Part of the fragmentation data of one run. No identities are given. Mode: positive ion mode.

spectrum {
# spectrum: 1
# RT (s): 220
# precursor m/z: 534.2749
m/e | norm. int.
529.2699 | 0.14
512.2604 | 0.29
511.2553 | 1.00
484.2644 | 0.17
483.2645 | 0.21
465.2631 | 0.26
447.2452 | 0.37
435.2606 | 0.15
429.2336 | 0.24
411.2225 | 0.15
409.1992 | 0.12
393.2155 | 0.14
392.3088 | 0.15
339.8223 | 0.13
}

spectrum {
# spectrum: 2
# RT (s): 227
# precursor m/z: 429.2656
m/e | norm. int.
429.2624 | 1.00
427.2100 | 0.18
406.9892 | 0.12
386.1502 | 0.12
375.1249 | 0.14
375.0070 | 0.12
326.2560 | 0.11
322.1452 | 0.16
303.1064 | 0.11
297.1779 | 0.14
228.0937 | 0.12
220.9708 | 0.13
165.0644 | 0.14
86.0982 | 0.10
}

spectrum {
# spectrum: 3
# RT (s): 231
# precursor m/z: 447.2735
m/e | norm. int.
447.2752 | 1.00
425.1899 | 0.08
422.1549 | 0.10
408.7079 | 0.09
395.8374 | 0.09
311.0135 | 0.11
296.0611 | 0.08
291.1472 | 0.08
286.9346 | 0.14
243.9111 | 0.08
238.2330 | 0.08
208.0499 | 0.09
188.9230 | 0.09
174.9003 | 0.08
}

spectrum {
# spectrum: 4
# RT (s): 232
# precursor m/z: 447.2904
m/e | norm. int.
447.2947 | 1.00
428.1097 | 0.11
346.0045 | 0.11
309.2001 | 0.10
289.1633 | 0.21
283.7096 | 0.11
279.2374 | 0.10
272.9333 | 0.12
261.1426 | 0.11
204.1830 | 0.09
180.1019 | 0.11
159.1263 | 0.11
145.0119 | 0.10
99.9882 | 0.11
}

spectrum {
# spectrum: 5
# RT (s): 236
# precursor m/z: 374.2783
m/e | norm. int.
374.2785 | 0.07
357.2708 | 0.05
356.2668 | 0.30
355.2641 | 1.00
337.2536 | 0.06
247.1688 | 0.05
245.1534 | 0.05
213.1654 | 0.10
171.1181 | 0.05
161.1334 | 0.04
159.1183 | 0.07
147.1186 | 0.06
145.1023 | 0.06
133.1017 | 0.05
}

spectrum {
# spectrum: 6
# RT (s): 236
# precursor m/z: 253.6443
m/e | norm. int.
251.1389 | 0.11
242.1392 | 0.50
233.1315 | 0.45
224.1256 | 1.00
205.1034 | 0.10
193.0385 | 0.15
186.1154 | 0.11
183.0860 | 0.10
178.0912 | 0.19
177.0861 | 0.21
176.0768 | 0.25
171.0896 | 0.10
150.0637 | 0.12
81.0688 | 0.25
}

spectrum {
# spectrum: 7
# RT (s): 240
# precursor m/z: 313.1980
m/e | norm. int.
313.1985 | 1.00
310.1194 | 0.10
303.1296 | 0.09
271.1640 | 0.09
263.1463 | 0.08
242.0873 | 0.11
233.1498 | 0.11
184.9412 | 0.09
184.0129 | 0.12
175.1327 | 0.10
165.0912 | 0.16
150.0632 | 0.16
149.0598 | 0.56
105.0337 | 0.15
}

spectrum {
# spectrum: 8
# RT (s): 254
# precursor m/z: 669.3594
m/e | norm. int.
669.3596 | 1.00
659.0430 | 0.08
583.3162 | 0.08
541.2220 | 0.08
528.2979 | 0.12
500.7248 | 0.07
493.5898 | 0.08
472.2373 | 0.09
383.1632 | 0.14
378.3856 | 0.08
378.0224 | 0.08
338.2055 | 0.12
326.1374 | 0.08
254.9473 | 0.07
}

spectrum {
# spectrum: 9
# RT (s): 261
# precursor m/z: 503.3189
m/e | norm. int.
503.3210 | 1.00
492.8971 | 0.17
477.2190 | 0.10
471.9482 | 0.17
457.0493 | 0.11
452.0569 | 0.11
451.1079 | 0.12
436.9650 | 0.11
420.5105 | 0.11
370.4261 | 0.11
355.1183 | 0.12
120.1067 | 0.11
99.0453 | 0.11
83.0835 | 0.11
}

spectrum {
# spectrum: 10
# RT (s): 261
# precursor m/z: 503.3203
m/e | norm. int.
503.3147 | 1.00
444.8404 | 0.10
416.0289 | 0.09
405.9969 | 0.08
393.1093 | 0.10
392.7783 | 0.09
325.0468 | 0.09
322.9228 | 0.08
290.9122 | 0.08
248.1013 | 0.12
202.1825 | 0.12
193.0470 | 0.08
175.1332 | 0.12
133.0907 | 0.09
}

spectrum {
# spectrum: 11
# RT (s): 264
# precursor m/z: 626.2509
m/e | norm. int.
624.0339 | 0.21
623.0325 | 1.00
622.0455 | 0.16
541.0072 | 0.07
415.9790 | 0.05
393.9708 | 0.04
329.9617 | 0.04
291.9406 | 0.07
288.9338 | 0.06
268.9415 | 0.05
246.9263 | 0.04
245.9393 | 0.09
243.9403 | 0.05
178.0608 | 0.05
}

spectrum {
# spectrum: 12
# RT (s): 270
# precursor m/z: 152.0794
m/e | norm. int.
152.0792 | 0.44
141.0815 | 0.12
140.0324 | 0.31
138.0671 | 0.48
135.0582 | 0.10
134.0034 | 0.15
133.8878 | 0.10
132.0709 | 0.22
129.0634 | 1.00
124.0610 | 0.17
123.0491 | 0.37
117.0459 | 0.49
111.0549 | 0.14
108.0397 | 0.22
}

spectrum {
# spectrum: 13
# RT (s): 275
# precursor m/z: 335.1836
m/e | norm. int.
335.1835 | 1.00
327.1693 | 0.07
304.1397 | 0.09
264.1504 | 0.06
234.0890 | 0.06
212.9625 | 0.06
212.0607 | 0.05
179.9809 | 0.07
171.1183 | 0.06
150.0529 | 0.06
145.1091 | 0.09
125.0322 | 0.07
112.0873 | 0.05
109.0994 | 0.06
}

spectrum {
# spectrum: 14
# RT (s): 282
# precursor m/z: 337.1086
m/e | norm. int.
337.1075 | 1.00
318.1610 | 0.13
317.1540 | 0.12
316.6635 | 0.04
316.1543 | 0.04
303.1771 | 0.08
242.0867 | 0.03
224.0636 | 0.09
206.0502 | 0.07
196.0625 | 0.04
180.1049 | 0.52
170.0513 | 0.04
151.0378 | 0.03
143.9957 | 0.04
}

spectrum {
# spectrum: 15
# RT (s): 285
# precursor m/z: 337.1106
m/e | norm. int.
335.1808 | 0.43
331.1470 | 0.69
326.1612 | 0.33
316.1621 | 0.40
310.9919 | 0.35
305.1947 | 0.43
287.0451 | 0.31
263.9601 | 0.36
254.0680 | 0.55
249.0153 | 0.31
229.0057 | 0.35
224.0647 | 0.32
180.1026 | 1.00
144.9049 | 0.31
}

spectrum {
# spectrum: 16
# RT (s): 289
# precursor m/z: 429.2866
m/e | norm. int.
429.2832 | 1.00
414.3170 | 0.16
413.3067 | 0.59
411.2834 | 0.09
367.3041 | 0.06
303.1938 | 0.05
267.1256 | 0.06
213.1715 | 0.06
171.1154 | 0.07
159.1199 | 0.07
147.1197 | 0.06
131.0897 | 0.11
119.0835 | 0.09
95.0868 | 0.05
}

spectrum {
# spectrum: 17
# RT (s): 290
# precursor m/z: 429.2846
m/e | norm. int.
429.2840 | 1.00
414.3100 | 0.16
413.3092 | 0.69
325.2094 | 0.10
317.1000 | 0.11
305.2179 | 0.17
225.1498 | 0.10
216.1901 | 0.11
201.1665 | 0.11
177.0194 | 0.10
173.1302 | 0.16
133.1028 | 0.13
129.0575 | 0.13
128.0633 | 0.10
}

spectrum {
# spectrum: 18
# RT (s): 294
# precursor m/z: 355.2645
m/e | norm. int.
355.2596 | 1.00
337.2535 | 0.43
304.1654 | 0.42
261.1866 | 0.52
257.1528 | 0.52
229.1584 | 0.42
221.1597 | 0.42
187.1490 | 0.66
173.1331 | 0.51
161.1344 | 0.75
145.0989 | 0.47
135.1209 | 0.58
133.1014 | 0.45
81.0707 | 0.63
}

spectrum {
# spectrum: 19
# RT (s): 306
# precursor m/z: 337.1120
m/e | norm. int.
335.2231 | 0.89
335.0927 | 0.59
301.2224 | 0.59
300.9525 | 0.70
279.1137 | 1.00
251.0866 | 0.73
246.9966 | 0.70
189.0120 | 0.57
184.0713 | 0.65
181.0598 | 0.81
180.9306 | 0.62
162.0487 | 0.54
131.1218 | 0.81
84.0818 | 0.59
}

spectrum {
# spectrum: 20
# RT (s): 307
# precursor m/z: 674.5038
m/e | norm. int.
674.4941 | 1.00
657.4838 | 0.80
427.6536 | 0.58
413.0337 | 0.51
397.0513 | 0.49
381.2637 | 0.57
304.0827 | 0.66
302.9039 | 0.49
302.1019 | 0.54
282.7979 | 0.49
279.9499 | 0.54
221.0532 | 0.65
177.0224 | 0.60
117.0934 | 0.49
}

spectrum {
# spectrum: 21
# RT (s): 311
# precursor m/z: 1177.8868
m/e | norm. int.
787.5990 | 0.05
786.5966 | 0.16
785.5936 | 0.29
375.2906 | 0.10
359.2846 | 0.04
358.2830 | 0.24
357.2798 | 1.00
275.2020 | 0.03
}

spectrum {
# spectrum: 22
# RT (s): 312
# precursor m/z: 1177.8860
m/e | norm. int.
787.6015 | 0.04
786.5975 | 0.17
785.5942 | 0.33
375.2897 | 0.10
358.2838 | 0.21
357.2807 | 1.00
}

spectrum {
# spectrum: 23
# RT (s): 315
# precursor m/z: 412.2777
m/e | norm. int.
368.0076 | 0.07
359.1156 | 0.09
358.2890 | 0.09
357.2788 | 1.00
355.9849 | 0.08
339.2685 | 0.09
323.3495 | 0.07
261.1780 | 0.10
248.2217 | 0.09
243.1610 | 0.10
235.1707 | 0.08
145.0983 | 0.07
137.1336 | 0.07
121.1021 | 0.11
}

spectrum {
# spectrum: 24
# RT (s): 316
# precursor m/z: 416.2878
m/e | norm. int.
416.2841 | 0.99
414.2838 | 0.64
384.3505 | 0.46
383.3376 | 0.88
381.3450 | 0.53
381.0052 | 0.46
357.2744 | 0.59
351.1235 | 0.43
295.2086 | 0.43
267.2312 | 0.46
215.1803 | 0.45
133.0686 | 1.00
119.0895 | 0.57
109.1027 | 0.50
}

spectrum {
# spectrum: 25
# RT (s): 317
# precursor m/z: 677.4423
m/e | norm. int.
677.4494 | 1.00
624.7083 | 0.08
619.9999 | 0.09
611.0219 | 0.09
601.2782 | 0.13
525.1759 | 0.10
511.3063 | 0.10
476.3160 | 0.09
444.2411 | 0.13
433.6771 | 0.08
328.6512 | 0.13
322.2012 | 0.08
206.0925 | 0.10
179.1058 | 0.08
}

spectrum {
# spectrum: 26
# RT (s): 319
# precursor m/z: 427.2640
m/e | norm. int.
427.2659 | 0.09
408.2556 | 0.15
386.9921 | 0.08
366.8943 | 0.09
366.2139 | 0.11
365.2070 | 0.18
286.2460 | 0.21
285.2426 | 1.00
285.0009 | 0.13
255.2459 | 0.10
254.2528 | 0.29
216.0655 | 0.22
193.1297 | 0.09
124.0798 | 0.12
}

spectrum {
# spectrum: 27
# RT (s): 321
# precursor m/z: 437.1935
m/e | norm. int.
437.1896 | 0.78
434.3490 | 0.10
420.2439 | 0.08
389.1444 | 0.08
381.8939 | 0.10
372.2188 | 0.09
299.2574 | 1.00
281.9703 | 0.10
200.9356 | 0.11
186.0097 | 0.09
185.0330 | 0.08
162.1063 | 0.09
120.0487 | 0.11
82.9476 | 0.08
}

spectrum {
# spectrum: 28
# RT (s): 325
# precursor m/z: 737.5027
m/e | norm. int.
737.5044 | 1.00
734.5527 | 0.02
717.5332 | 0.03
692.3560 | 0.02
665.0938 | 0.02
574.4677 | 0.01
492.9991 | 0.01
438.7586 | 0.01
410.9846 | 0.01
329.0919 | 0.02
311.0261 | 0.02
193.0135 | 0.02
177.1367 | 0.02
133.9721 | 0.02
}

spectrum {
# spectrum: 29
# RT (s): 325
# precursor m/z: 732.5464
m/e | norm. int.
732.5461 | 1.00
690.9456 | 0.52
686.5141 | 0.32
650.0753 | 0.33
484.7592 | 0.33
356.0730 | 0.30
304.9713 | 0.30
235.1371 | 0.34
231.0053 | 0.34
215.0520 | 0.33
185.0753 | 0.56
184.0711 | 0.36
169.1032 | 0.30
115.0716 | 0.62
}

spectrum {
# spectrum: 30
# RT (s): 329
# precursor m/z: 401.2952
m/e | norm. int.
399.3189 | 0.66
386.3285 | 0.40
383.3430 | 1.00
383.3024 | 0.44
365.3198 | 0.56
337.2557 | 0.47
334.1430 | 0.48
273.1905 | 0.38
241.1664 | 0.40
227.1831 | 0.44
210.1295 | 0.40
174.8834 | 0.60
139.0039 | 0.42
91.1216 | 0.48
}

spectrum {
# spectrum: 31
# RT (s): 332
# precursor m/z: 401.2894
m/e | norm. int.
401.2909 | 1.00
399.3098 | 0.15
397.8435 | 0.06
343.0747 | 0.07
341.1992 | 0.08
336.0504 | 0.11
331.1482 | 0.07
330.9363 | 0.07
313.7455 | 0.07
258.9886 | 0.07
210.0141 | 0.06
187.1497 | 0.07
136.9305 | 0.12
124.1271 | 0.08
}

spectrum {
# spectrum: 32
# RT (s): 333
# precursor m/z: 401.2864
m/e | norm. int.
401.2903 | 1.00
399.3139 | 0.15
395.0389 | 0.08
387.4342 | 0.12
376.9989 | 0.08
316.1598 | 0.08
301.1756 | 0.12
298.1001 | 0.08
274.8132 | 0.09
260.9845 | 0.11
254.1438 | 0.09
207.9880 | 0.12
169.1285 | 0.11
95.0821 | 0.11
}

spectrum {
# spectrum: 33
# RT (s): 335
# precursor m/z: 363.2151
m/e | norm. int.
363.2158 | 1.00
351.1468 | 0.03
337.1706 | 0.04
323.1031 | 0.04
310.0167 | 0.03
295.0512 | 0.04
241.0563 | 0.03
226.9552 | 0.03
184.0757 | 0.04
179.0016 | 0.03
169.0030 | 0.03
136.9375 | 0.05
119.9681 | 0.04
77.0060 | 0.03
}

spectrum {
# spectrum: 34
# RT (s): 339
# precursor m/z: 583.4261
m/e | norm. int.
583.4270 | 1.00
352.2136 | 0.03
348.2170 | 0.06
347.2118 | 0.60
331.2068 | 0.03
330.2050 | 0.14
329.2006 | 0.84
313.1987 | 0.03
312.1960 | 0.15
311.1908 | 0.87
294.1818 | 0.05
293.1803 | 0.21
}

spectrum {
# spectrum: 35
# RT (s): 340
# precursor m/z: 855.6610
m/e | norm. int.
585.4287 | 0.10
584.4305 | 0.40
583.4265 | 1.00
583.3533 | 0.06
348.2141 | 0.04
347.2112 | 0.27
330.2040 | 0.09
329.2015 | 0.37
317.2124 | 0.04
312.1948 | 0.05
311.1901 | 0.30
293.1805 | 0.06
}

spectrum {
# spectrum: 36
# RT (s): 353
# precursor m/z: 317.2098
m/e | norm. int.
317.2072 | 1.00
314.0968 | 0.09
313.9881 | 0.09
298.3125 | 0.36
287.8281 | 0.06
280.3029 | 0.10
268.3092 | 0.08
263.2402 | 0.09
228.9761 | 0.09
182.0373 | 0.08
149.0620 | 0.16
131.0906 | 0.07
111.1135 | 0.06
105.0310 | 0.08
}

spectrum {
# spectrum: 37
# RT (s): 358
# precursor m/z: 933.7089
m/e | norm. int.
637.4614 | 0.09
636.4616 | 0.44
635.4572 | 1.00
373.2281 | 0.09
357.2202 | 0.03
356.2206 | 0.22
355.2177 | 0.99
343.2238 | 0.13
338.2088 | 0.09
337.2063 | 0.51
319.1973 | 0.11
261.1020 | 0.09
243.0911 | 0.06
}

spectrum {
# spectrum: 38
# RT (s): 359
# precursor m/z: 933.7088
m/e | norm. int.
637.4615 | 0.11
636.4630 | 0.46
635.4578 | 1.00
373.2271 | 0.10
357.2238 | 0.04
356.2204 | 0.17
355.2182 | 0.95
343.2225 | 0.10
338.2105 | 0.13
337.2063 | 0.50
319.1955 | 0.09
261.1019 | 0.10
243.0910 | 0.05
}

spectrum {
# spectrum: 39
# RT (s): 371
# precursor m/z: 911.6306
m/e | norm. int.
911.6273 | 1.00
907.6834 | 0.07
817.1105 | 0.07
764.2045 | 0.08
643.0496 | 0.07
570.2496 | 0.07
456.2910 | 0.06
454.2941 | 0.07
412.9128 | 0.08
341.2997 | 0.08
340.2948 | 0.06
317.0649 | 0.14
313.2679 | 0.06
138.0911 | 0.07
}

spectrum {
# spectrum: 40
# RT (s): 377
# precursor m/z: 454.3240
m/e | norm. int.
437.3052 | 0.10
436.3022 | 0.13
405.2076 | 0.08
397.2108 | 0.07
394.2439 | 0.08
352.2200 | 0.08
323.2520 | 0.08
314.2813 | 0.30
313.2756 | 1.00
282.2853 | 0.22
275.1577 | 0.08
157.0541 | 0.11
155.0103 | 0.08
140.0623 | 0.09
}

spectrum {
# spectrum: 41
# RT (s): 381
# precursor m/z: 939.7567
m/e | norm. int.
641.4961 | 0.08
640.4927 | 0.39
639.4895 | 1.00
376.2484 | 0.03
375.2437 | 0.21
358.2368 | 0.09
357.2331 | 0.49
345.2397 | 0.22
340.2259 | 0.08
339.2226 | 0.46
321.2125 | 0.10
}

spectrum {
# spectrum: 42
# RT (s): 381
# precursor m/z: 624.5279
m/e | norm. int.
622.0307 | 0.11
324.2614 | 0.21
323.2575 | 1.00
}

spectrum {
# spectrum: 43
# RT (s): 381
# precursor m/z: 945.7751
m/e | norm. int.
646.5103 | 0.07
645.5043 | 0.19
643.4865 | 0.04
641.4957 | 0.09
640.4940 | 0.08
639.4893 | 0.04
358.2355 | 0.03
357.2327 | 0.04
346.2423 | 0.20
345.2398 | 1.00
340.2262 | 0.04
339.2231 | 0.05
}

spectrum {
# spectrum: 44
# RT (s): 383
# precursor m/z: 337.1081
m/e | norm. int.
337.1050 | 1.00
335.3207 | 0.02
335.2668 | 0.03
335.2397 | 0.02
335.2105 | 0.02
321.2115 | 0.04
301.1769 | 0.01
291.2358 | 0.02
288.1617 | 0.03
285.1203 | 0.03
231.0995 | 0.02
203.0065 | 0.02
129.9646 | 0.01
87.0436 | 0.02
}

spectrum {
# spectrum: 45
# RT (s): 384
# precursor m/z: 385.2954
m/e | norm. int.
385.2953 | 1.00
369.3182 | 0.06
358.2353 | 0.06
357.2335 | 0.14
345.2410 | 0.08
340.1031 | 0.07
323.2585 | 0.11
321.2123 | 0.05
319.3771 | 0.07
312.2820 | 0.05
267.1948 | 0.06
213.1519 | 0.06
197.0859 | 0.08
143.0014 | 0.06
}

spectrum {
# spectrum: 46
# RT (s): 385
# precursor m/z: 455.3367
m/e | norm. int.
453.2954 | 0.09
436.2788 | 0.14
366.8115 | 0.12
359.2227 | 0.07
357.2290 | 0.07
314.2775 | 0.28
313.2765 | 1.00
285.2365 | 0.07
283.2864 | 0.09
216.9934 | 0.07
216.0621 | 0.11
169.0972 | 0.06
115.0369 | 0.12
83.0859 | 0.08
}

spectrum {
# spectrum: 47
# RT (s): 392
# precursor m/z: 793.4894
m/e | norm. int.
793.4987 | 1.00
747.4937 | 0.10
542.9808 | 0.09
538.5363 | 0.13
510.1619 | 0.09
496.2358 | 0.08
482.3259 | 0.08
430.7171 | 0.11
373.2803 | 0.09
355.2660 | 0.34
326.3097 | 0.13
184.0780 | 0.14
168.0350 | 0.08
87.0113 | 0.11
}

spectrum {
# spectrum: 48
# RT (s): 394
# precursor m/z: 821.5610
m/e | norm. int.
821.5503 | 1.00
757.4193 | 0.09
695.4479 | 0.07
611.8499 | 0.09
536.5138 | 0.08
431.2798 | 0.14
417.6700 | 0.07
416.2129 | 0.08
414.2738 | 0.09
381.9905 | 0.07
343.2374 | 0.09
303.0287 | 0.09
296.0186 | 0.07
281.0484 | 0.10
}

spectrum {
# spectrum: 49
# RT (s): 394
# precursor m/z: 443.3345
m/e | norm. int.
443.3357 | 1.00
441.2260 | 0.06
401.2122 | 0.10
393.2853 | 0.04
363.2117 | 0.06
357.2346 | 0.05
333.0958 | 0.05
315.2246 | 0.06
272.2484 | 0.04
267.3050 | 0.05
182.0871 | 0.05
140.0651 | 0.05
136.0760 | 0.04
101.0657 | 0.05
}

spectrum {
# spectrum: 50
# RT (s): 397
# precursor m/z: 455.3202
m/e | norm. int.
453.3703 | 0.16
437.2945 | 0.28
365.2399 | 0.22
355.2667 | 0.36
314.2751 | 0.25
313.2743 | 1.00
284.2921 | 0.15
282.2836 | 0.16
281.3124 | 0.23
280.2962 | 0.15
257.2487 | 0.15
256.1025 | 0.18
223.9890 | 0.16
142.9408 | 0.17
}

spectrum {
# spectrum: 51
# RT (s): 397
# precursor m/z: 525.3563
m/e | norm. int.
525.3527 | 1.00
523.3577 | 0.09
522.3677 | 0.11
522.1841 | 0.07
510.4074 | 0.09
509.4054 | 0.13
342.3084 | 0.20
341.3066 | 0.43
314.9512 | 0.07
249.1017 | 0.09
185.0725 | 0.07
184.0729 | 0.19
157.1166 | 0.07
133.0871 | 0.09
}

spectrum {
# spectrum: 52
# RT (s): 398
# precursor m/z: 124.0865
m/e | norm. int.
124.0878 | 1.00
97.0659 | 0.03
}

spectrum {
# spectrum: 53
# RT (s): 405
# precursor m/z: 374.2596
m/e | norm. int.
374.2639 | 1.00
355.2162 | 0.15
341.1885 | 0.16
337.2093 | 0.27
319.1954 | 0.16
264.2387 | 0.16
263.2393 | 0.28
245.2273 | 0.24
243.1444 | 0.18
161.1351 | 0.16
149.0126 | 0.27
131.0047 | 0.22
97.1031 | 0.12
81.0727 | 0.15
}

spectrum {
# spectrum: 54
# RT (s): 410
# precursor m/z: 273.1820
m/e | norm. int.
273.1815 | 1.00
271.2466 | 0.03
260.0496 | 0.03
250.9864 | 0.04
249.2355 | 0.03
248.2298 | 0.13
230.2174 | 0.14
229.2209 | 0.03
213.2094 | 0.03
212.2142 | 0.05
204.0865 | 0.03
191.0774 | 0.03
163.1034 | 0.03
85.1053 | 0.06
}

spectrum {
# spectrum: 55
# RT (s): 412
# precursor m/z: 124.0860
m/e | norm. int.
124.0888 | 1.00
83.0515 | 0.07
}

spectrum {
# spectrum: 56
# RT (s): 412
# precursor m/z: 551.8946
m/e | norm. int.
503.9093 | 0.40
452.4437 | 0.60
445.2449 | 0.44
430.0015 | 0.46
403.8760 | 0.40
343.2992 | 0.48
189.8102 | 0.48
171.0760 | 0.48
158.0604 | 0.59
157.1014 | 1.00
127.1312 | 0.48
118.0898 | 0.40
117.0936 | 1.00
77.0624 | 0.46
}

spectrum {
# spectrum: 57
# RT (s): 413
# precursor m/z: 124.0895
m/e | norm. int.
124.0876 | 1.00
84.0539 | 0.05
}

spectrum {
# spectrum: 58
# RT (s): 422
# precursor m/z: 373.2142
m/e | norm. int.
373.2126 | 1.00
355.3051 | 0.09
354.3322 | 0.05
352.7533 | 0.11
350.9660 | 0.05
344.1440 | 0.05
291.1189 | 0.05
252.1409 | 0.05
251.0585 | 0.04
240.1508 | 0.04
227.1824 | 0.04
210.1074 | 0.04
185.1196 | 0.06
168.9864 | 0.04
}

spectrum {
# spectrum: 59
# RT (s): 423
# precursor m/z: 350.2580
m/e | norm. int.
330.1181 | 0.73
322.7425 | 0.65
314.2741 | 0.76
313.2712 | 0.95
313.2003 | 0.76
295.0193 | 0.97
255.0950 | 0.73
227.0583 | 0.87
179.1481 | 0.89
153.0809 | 0.76
139.0419 | 0.59
126.0187 | 1.00
122.0404 | 0.70
109.0944 | 0.59
}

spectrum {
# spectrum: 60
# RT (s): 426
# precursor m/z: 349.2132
m/e | norm. int.
349.2146 | 1.00
339.2598 | 0.04
339.2259 | 0.07
320.2342 | 0.04
319.1502 | 0.04
307.2246 | 0.04
288.2052 | 0.04
276.1188 | 0.04
264.2741 | 0.05
159.1217 | 0.05
137.1399 | 0.05
127.0570 | 0.08
111.1112 | 0.04
85.0281 | 0.04
}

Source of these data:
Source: Homo sapiens
MS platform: impact
Time: day 12
Method: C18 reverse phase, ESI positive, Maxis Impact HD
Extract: ethanol-water (9:1)
Material: feces
Clinical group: healthy
Project: Malawi Legume Study
Keywords: Stool, metabolomics
